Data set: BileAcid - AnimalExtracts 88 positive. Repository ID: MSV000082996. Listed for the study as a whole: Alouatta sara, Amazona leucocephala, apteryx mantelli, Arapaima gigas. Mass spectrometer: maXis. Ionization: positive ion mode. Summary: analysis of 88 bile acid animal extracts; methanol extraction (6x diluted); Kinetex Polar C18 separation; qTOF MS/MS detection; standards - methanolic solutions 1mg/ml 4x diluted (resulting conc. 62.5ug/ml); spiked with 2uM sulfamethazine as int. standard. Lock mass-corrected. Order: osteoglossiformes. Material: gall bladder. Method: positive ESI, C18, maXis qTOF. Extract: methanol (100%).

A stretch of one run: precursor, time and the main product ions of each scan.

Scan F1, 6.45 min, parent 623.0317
mass_to_charge <- c(287.9467, 289.9434, 331.9535, 333.9475, 351.9625, 353.9542, 373.9634, 393.9706, 413.9763, 415.9722, 455.9883, 457.9832, 475.9935, 477.9892, 540.0058, 541.0092, 558.0183, 623.0318)
rel <- c(4, 6, 12, 5, 7, 5, 4, 22, 13, 18, 18, 5, 22, 39, 100, 13, 32, 96)

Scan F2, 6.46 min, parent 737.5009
mass_to_charge <- c(184.0770, 186.1983, 437.1962, 737.5067)
rel <- c(7, 5, 5, 100)

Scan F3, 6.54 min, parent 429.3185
mass_to_charge <- c(311.2938, 312.2989, 324.3199, 326.3287, 429.3206)
rel <- c(27, 10, 9, 3, 100)

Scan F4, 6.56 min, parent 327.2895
mass_to_charge <- c(135.1152, 166.0937, 186.2201, 251.2337, 274.8528, 310.3078)
rel <- c(46, 36, 100, 28, 26, 36)

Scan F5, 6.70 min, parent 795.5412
mass_to_charge <- c(111.0786, 133.0853, 146.9805, 184.0739, 219.0075, 239.1463, 541.0086, 602.0424, 681.2415, 729.9420, 793.5714, 795.5432)
rel <- c(1, 1, 1, 6, 1, 2, 2, 2, 1, 1, 2, 100)

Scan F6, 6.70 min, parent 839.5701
mass_to_charge <- c(184.0744, 221.1389, 416.9018, 839.5670)
rel <- c(11, 4, 3, 100)

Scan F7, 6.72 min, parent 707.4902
mass_to_charge <- c(184.0732, 707.4905)
rel <- c(5, 100)

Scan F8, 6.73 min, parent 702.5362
mass_to_charge <- c(97.0676, 117.0908, 131.0679, 133.0860, 134.0924, 177.1104, 178.1147, 184.0737, 185.0760, 221.1425, 265.1631, 309.1904, 327.2054, 353.2153, 415.2504, 459.2747, 503.3054, 504.3115, 644.0153, 645.0135, 702.5313)
rel <- c(4, 5, 10, 100, 6, 36, 8, 67, 6, 10, 9, 5, 10, 5, 4, 9, 42, 8, 11, 4, 10)

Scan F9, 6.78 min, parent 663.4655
mass_to_charge <- c(184.0722, 243.0287, 243.0624, 254.1190, 377.2738, 531.2557, 581.1852, 663.4672)
rel <- c(14, 3, 3, 3, 3, 3, 3, 100)

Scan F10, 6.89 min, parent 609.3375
mass_to_charge <- c(111.0860, 607.3608, 609.3361)
rel <- c(5, 6, 100)

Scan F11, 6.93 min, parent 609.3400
mass_to_charge <- c(145.1005, 609.3391)
rel <- c(4, 100)

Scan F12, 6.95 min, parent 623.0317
mass_to_charge <- c(269.9393, 287.9472, 289.9442, 290.9248, 329.9574, 331.9538, 351.9592, 353.9558, 373.9640, 393.9711, 395.9636, 413.9773, 415.9721, 455.9883, 457.9838, 475.9952, 477.9898, 540.0065, 541.0093, 558.0175, 559.0178, 623.0320)
rel <- c(4, 4, 8, 4, 5, 11, 8, 6, 5, 22, 5, 14, 14, 18, 6, 22, 35, 99, 13, 32, 5, 100)

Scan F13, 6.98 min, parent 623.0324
mass_to_charge <- c(269.9375, 287.9480, 289.9444, 290.9281, 291.9372, 331.9535, 351.9612, 353.9568, 373.9658, 393.9715, 395.9649, 413.9783, 415.9743, 455.9860, 457.9862, 475.9931, 477.9895, 478.9894, 494.0033, 540.0054, 541.0079, 558.0192, 559.0207, 623.0318)
rel <- c(4, 5, 7, 5, 4, 12, 8, 5, 4, 24, 4, 16, 15, 18, 7, 26, 39, 6, 4, 100, 15, 34, 6, 90)

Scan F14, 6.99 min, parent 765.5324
mass_to_charge <- c(95.0840, 127.0367, 152.1421, 184.0743, 185.0733, 221.1350, 283.1645, 549.3353, 622.0240, 765.5349)
rel <- c(1, 1, 1, 7, 4, 1, 1, 2, 2, 100)

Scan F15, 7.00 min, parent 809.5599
mass_to_charge <- c(107.0840, 146.9806, 184.0751, 369.3009, 370.3103, 622.0098, 644.0055, 809.5623)
rel <- c(3, 6, 82, 5, 3, 3, 4, 100)

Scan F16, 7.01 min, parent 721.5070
mass_to_charge <- c(124.9999, 133.0837, 145.1093, 184.0711, 322.2339, 369.2958, 371.3023, 374.3100, 407.2145, 504.3230, 567.5187, 666.4735, 721.5067)
rel <- c(1, 1, 1, 3, 1, 3, 1, 3, 1, 1, 1, 1, 100)

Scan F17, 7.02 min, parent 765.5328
mass_to_charge <- c(106.9683, 158.0936, 184.0718, 369.2978, 388.2491, 677.4839, 765.5320)
rel <- c(2, 2, 11, 3, 2, 2, 100)

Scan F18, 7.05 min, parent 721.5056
mass_to_charge <- c(184.0718, 200.1648, 353.2635, 393.2951, 395.3259, 566.3495, 721.5066)
rel <- c(13, 3, 3, 5, 4, 4, 100)

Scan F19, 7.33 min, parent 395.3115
mass_to_charge <- c(109.0955, 148.9763, 184.0718, 264.2632, 349.2304, 395.3117)
rel <- c(6, 7, 21, 11, 6, 100)

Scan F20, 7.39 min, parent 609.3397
mass_to_charge <- c(221.1478, 284.1380, 291.9946, 293.2484, 295.1139, 333.0781, 339.2849, 410.8356, 419.3183, 609.3410)
rel <- c(6, 4, 5, 5, 6, 5, 10, 5, 5, 100)

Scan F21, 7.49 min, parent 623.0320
mass_to_charge <- c(269.9382, 287.9467, 289.9432, 331.9532, 351.9597, 353.9563, 373.9612, 393.9710, 413.9771, 415.9734, 455.9881, 457.9850, 475.9938, 477.9889, 478.9896, 540.0060, 541.0079, 558.0173, 623.0324)
rel <- c(5, 4, 7, 10, 8, 4, 5, 18, 15, 12, 18, 8, 22, 35, 5, 100, 12, 35, 94)

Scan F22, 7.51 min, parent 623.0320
mass_to_charge <- c(289.9414, 290.9290, 311.9477, 331.9549, 351.9603, 353.9544, 373.9629, 393.9711, 395.9686, 413.9758, 415.9718, 455.9873, 457.9859, 475.9930, 477.9883, 540.0059, 541.0085, 558.0176, 623.0322)
rel <- c(7, 4, 4, 12, 10, 5, 6, 25, 5, 15, 13, 17, 6, 24, 40, 100, 13, 31, 94)

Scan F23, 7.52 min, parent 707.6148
mass_to_charge <- c(184.0734, 185.0787, 186.0768, 363.2918, 365.3023, 366.3050, 705.4960)
rel <- c(97, 14, 5, 4, 100, 26, 5)

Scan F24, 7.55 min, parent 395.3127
mass_to_charge <- c(108.0900, 184.0733, 185.0148, 190.9987, 200.0702, 335.1653, 393.3002, 395.3102)
rel <- c(6, 11, 6, 9, 6, 6, 100, 51)

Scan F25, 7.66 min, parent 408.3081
mass_to_charge <- c(125.0011, 184.0724, 185.0760, 206.1082, 250.1903, 264.2660, 265.2692, 281.2885, 292.3065, 299.0540, 335.3298, 406.3071)
rel <- c(11, 100, 9, 4, 5, 27, 8, 5, 5, 4, 8, 7)

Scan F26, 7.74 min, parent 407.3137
mass_to_charge <- c(125.0031, 135.1141, 184.0722, 185.0753, 189.1573, 223.1481, 256.3097, 264.2676, 265.2767, 405.3385)
rel <- c(9, 5, 100, 12, 5, 6, 5, 32, 10, 5)

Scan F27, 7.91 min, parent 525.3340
mass_to_charge <- c(165.1622, 240.2689, 467.2904, 493.4393, 522.6011, 523.6028, 525.3359)
rel <- c(4, 5, 4, 4, 16, 11, 100)

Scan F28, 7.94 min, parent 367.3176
mass_to_charge <- c(95.0916, 135.1201, 285.2766, 309.1685, 329.2498, 333.2763, 367.3172)
rel <- c(5, 5, 7, 5, 5, 5, 100)

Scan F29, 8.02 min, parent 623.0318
mass_to_charge <- c(125.9921, 204.9747, 245.9373, 269.9391, 289.9451, 291.9378, 329.9592, 331.9551, 333.9508, 351.9612, 353.9557, 373.9647, 393.9710, 395.9702, 413.9778, 415.9723, 455.9861, 457.9820, 475.9940, 477.9908, 478.9911, 540.0064, 541.0093, 558.0167, 559.0188, 623.0313)
rel <- c(4, 4, 4, 6, 8, 4, 6, 12, 6, 10, 7, 5, 24, 5, 15, 16, 26, 6, 28, 45, 5, 95, 14, 35, 4, 100)

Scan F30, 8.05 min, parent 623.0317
mass_to_charge <- c(269.9390, 287.9477, 289.9428, 291.9370, 331.9529, 333.9509, 351.9608, 353.9541, 373.9642, 391.9742, 393.9723, 413.9792, 415.9720, 455.9884, 457.9818, 475.9949, 477.9889, 478.9892, 540.0061, 541.0118, 558.0180, 623.0319)
rel <- c(5, 5, 8, 4, 10, 4, 9, 4, 5, 4, 20, 14, 14, 21, 7, 23, 39, 5, 97, 11, 34, 100)

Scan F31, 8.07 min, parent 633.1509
mass_to_charge <- c(223.0643, 224.0599, 225.0438, 226.0450, 227.0381, 235.2020, 240.1028, 266.9980, 286.0091, 287.0098, 288.0092, 299.0599, 300.0674, 301.0637, 303.0236, 356.0712, 357.0707, 358.0656, 359.0322, 361.0146, 362.0335, 373.0835, 631.4688, 633.1489)
rel <- c(14, 5, 16, 6, 5, 4, 6, 5, 6, 4, 5, 13, 8, 13, 6, 9, 21, 11, 8, 7, 8, 4, 7, 100)

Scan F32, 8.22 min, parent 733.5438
mass_to_charge <- c(124.9994, 184.0733, 185.0761, 221.1581, 730.4420, 733.5441)
rel <- c(6, 100, 11, 4, 4, 32)

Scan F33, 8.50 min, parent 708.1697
mass_to_charge <- c(150.0515, 167.0539, 175.1263, 184.0753, 223.0580, 224.0662, 225.0442, 227.0377, 229.0271, 283.1954, 285.0077, 297.0827, 299.0602, 299.0977, 300.0596, 301.0624, 302.0518, 303.0177, 305.0147, 329.0443, 355.0722, 356.0713, 357.0658, 358.0693, 359.0329, 359.0708, 360.0302, 361.0315, 362.0244, 372.0942, 432.0753, 592.2874, 708.1682)
rel <- c(3, 3, 4, 9, 5, 5, 11, 8, 3, 4, 5, 4, 5, 5, 6, 11, 6, 5, 4, 4, 8, 10, 17, 4, 8, 4, 11, 7, 5, 5, 6, 3, 100)

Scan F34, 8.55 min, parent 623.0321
mass_to_charge <- c(289.9424, 329.9585, 331.9541, 351.9604, 353.9575, 373.9640, 393.9703, 395.9649, 413.9764, 415.9727, 455.9868, 457.9835, 475.9934, 477.9890, 478.9915, 540.0060, 541.0086, 558.0175, 623.0328)
rel <- c(6, 4, 11, 8, 5, 5, 22, 4, 14, 11, 20, 6, 20, 37, 5, 100, 11, 27, 86)

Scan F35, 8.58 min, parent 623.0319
mass_to_charge <- c(289.9430, 331.9544, 351.9594, 353.9581, 393.9715, 413.9751, 415.9719, 455.9883, 457.9839, 475.9921, 477.9902, 478.9839, 540.0065, 541.0087, 558.0161, 623.0321)
rel <- c(7, 9, 8, 4, 19, 11, 13, 18, 5, 21, 38, 5, 100, 10, 30, 99)

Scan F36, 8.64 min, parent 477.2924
mass_to_charge <- c(147.1124, 177.0083, 196.1710, 251.0469, 253.0433, 254.0442, 271.0521, 307.1088, 309.1057, 310.1022, 365.1671, 366.1757, 383.1707)
rel <- c(6, 6, 4, 4, 100, 11, 21, 10, 44, 6, 23, 4, 5)

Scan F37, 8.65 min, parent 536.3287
mass_to_charge <- c(105.0725, 149.1211, 177.0116, 250.9961, 253.0414, 254.0436, 271.0604, 281.2965, 282.2800, 283.2905, 294.0587, 299.2955, 309.1052, 310.1092, 327.1194, 363.1628, 365.1670, 366.1674, 383.1835, 408.7894, 421.2263, 499.2724, 534.3047, 534.4218)
rel <- c(5, 5, 6, 4, 95, 8, 6, 24, 93, 8, 6, 6, 86, 9, 15, 7, 100, 15, 15, 6, 12, 21, 5, 4)

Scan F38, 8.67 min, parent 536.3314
mass_to_charge <- c(147.1130, 200.0776, 253.0429, 253.1356, 281.2907, 282.2774, 283.2845, 284.2899, 299.3060, 309.1081, 327.1179, 365.1666, 366.1700, 519.4778)
rel <- c(7, 5, 23, 6, 16, 100, 27, 5, 22, 25, 5, 26, 10, 5)

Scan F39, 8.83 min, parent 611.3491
mass_to_charge <- c(219.2121, 263.1999, 313.1807, 314.1863, 339.2939, 349.2765, 500.2413, 551.4343, 553.3875, 554.3956, 556.5074, 609.3165, 611.3454)
rel <- c(6, 10, 100, 11, 6, 5, 6, 6, 26, 15, 6, 13, 8)

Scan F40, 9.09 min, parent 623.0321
mass_to_charge <- c(269.9362, 289.9423, 329.9586, 331.9541, 351.9601, 353.9571, 393.9697, 395.9679, 413.9778, 415.9722, 455.9879, 457.9815, 475.9949, 477.9892, 478.9890, 540.0061, 541.0107, 558.0166, 623.0325)
rel <- c(5, 5, 5, 11, 7, 4, 21, 4, 15, 13, 16, 6, 20, 34, 4, 100, 13, 31, 88)
